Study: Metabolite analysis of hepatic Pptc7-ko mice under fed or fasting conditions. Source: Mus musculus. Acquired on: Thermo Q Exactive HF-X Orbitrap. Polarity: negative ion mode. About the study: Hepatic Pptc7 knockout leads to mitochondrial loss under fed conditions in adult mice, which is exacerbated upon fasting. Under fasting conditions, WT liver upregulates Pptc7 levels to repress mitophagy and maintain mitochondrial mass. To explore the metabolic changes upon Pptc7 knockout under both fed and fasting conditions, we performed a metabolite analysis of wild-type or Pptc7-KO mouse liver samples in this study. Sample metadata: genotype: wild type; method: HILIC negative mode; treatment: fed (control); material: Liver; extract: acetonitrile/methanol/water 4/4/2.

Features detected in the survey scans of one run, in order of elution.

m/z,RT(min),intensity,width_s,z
212.1994,1.39,6.9e5,4,-
511.5154,1.39,5.3e5,3,-
115.0390,1.40,2.4e6,28,-
136.9904,1.40,1.7e6,15,-
80.9642,1.40,1.4e6,13,-
79.9563,1.40,1.1e6,5,-
294.0053,1.42,1.1e6,5,-
296.9796,1.42,1.0e6,5,-
115.0391,1.43,2.4e6,2,-
227.9968,1.43,5.7e5,5,-
175.0175,1.45,7.2e5,9,-
229.0383,1.45,6.8e5,11,-
294.1016,1.45,5.8e5,18,-
332.8839,1.46,6.4e5,29,-
135.9700,1.47,2.5e6,40,-
115.0391,1.48,2.7e6,6,1
154.8758,1.48,5.4e5,15,-
140.9075,1.48,5.4e5,9,-
159.0290,1.49,9.4e5,21,-
447.1341,1.50,9.5e5,17,1
227.0669,1.51,4.1e6,16,1
514.3236,1.51,1.8e6,12,1
580.2927,1.51,1.3e6,14,1
287.0883,1.51,1.2e6,18,-
220.1009,1.51,9.8e5,18,-
605.4058,1.51,9.4e5,19,1
186.9733,1.51,5.5e5,6,-
263.0439,1.52,5.7e5,9,-
145.0861,1.52,5.1e5,38,-
210.0072,1.53,4.9e6,15,1
150.0221,1.53,5.7e5,17,-
279.9953,1.55,5.0e6,6,1
337.0386,1.55,1.1e6,7,1
146.8491,1.56,8.8e5,5,-
147.0792,1.56,7.5e5,5,-
185.8892,1.57,7.2e5,10,-
290.0629,1.58,5.2e6,15,-
152.9183,1.58,5.4e5,6,-
244.8969,1.59,4.7e6,6,-
316.9209,1.59,1.2e6,5,-
